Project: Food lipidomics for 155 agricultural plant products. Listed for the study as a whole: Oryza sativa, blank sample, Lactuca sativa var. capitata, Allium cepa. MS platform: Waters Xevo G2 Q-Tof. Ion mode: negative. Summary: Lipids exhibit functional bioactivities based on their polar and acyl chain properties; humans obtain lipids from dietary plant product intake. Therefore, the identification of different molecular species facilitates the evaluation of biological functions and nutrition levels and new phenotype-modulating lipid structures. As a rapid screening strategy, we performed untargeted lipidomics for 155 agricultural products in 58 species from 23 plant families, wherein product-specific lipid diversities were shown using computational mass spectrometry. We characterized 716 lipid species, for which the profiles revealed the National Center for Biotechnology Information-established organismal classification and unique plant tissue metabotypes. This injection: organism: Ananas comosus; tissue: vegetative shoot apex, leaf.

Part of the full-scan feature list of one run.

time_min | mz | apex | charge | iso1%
4.69 | 693.449 | 3.9e2 | - | -
4.70 | 839.603 | 6.0e2 | - | -
4.70 | 872.559 | 5.2e2 | - | -
4.71 | 1008.648 | 8.5e2 | 1 | 55
4.71 | 643.498 | 6.4e2 | - | -
4.71 | 856.599 | 5.6e2 | - | -
4.71 | 700.502 | 3.1e2 | - | -
4.72 | 868.592 | 3.4e2 | - | -
4.73 | 124.049 | 2.6e2 | - | -
4.74 | 699.498 | 6.1e2 | - | -
4.74 | 774.605 | 4.8e2 | - | -
4.74 | 882.595 | 3.1e2 | - | -
4.74 | 1059.630 | 2.4e2 | - | -
4.74 | 106.040 | 2.3e2 | - | -
4.75 | 783.631 | 5.4e2 | - | -
4.75 | 841.605 | 5.3e2 | - | -
4.75 | 1481.082 | 4.8e2 | - | -
4.75 | 781.583 | 4.2e2 | - | -
4.75 | 714.525 | 3.5e2 | - | -
4.75 | 123.055 | 3.0e2 | - | -
4.75 | 281.248 | 2.3e2 | - | -
4.76 | 867.616 | 5.3e2 | - | -
4.76 | 858.603 | 2.9e2 | - | -
4.76 | 775.620 | 2.8e2 | - | -
4.77 | 742.533 | 3.8e2 | - | -
4.77 | 896.588 | 3.2e2 | - | -
4.77 | 841.707 | 2.9e2 | - | -
4.77 | 1106.622 | 2.2e2 | - | -
4.78 | 299.200 | 5.5e2 | - | -
4.78 | 687.421 | 5.4e2 | - | -
4.78 | 1456.070 | 2.5e2 | - | -
4.79 | 191.024 | 6.3e2 | - | -
4.79 | 785.653 | 4.1e2 | - | -
4.79 | 823.580 | 2.2e2 | - | -
4.80 | 495.483 | 8.4e2 | 1 | 44
4.80 | 866.609 | 6.5e2 | - | -
4.80 | 865.620 | 4.0e2 | - | -
4.80 | 111.009 | 2.7e2 | - | -
4.80 | 106.042 | 2.5e2 | - | -
4.80 | 913.624 | 2.5e2 | - | -
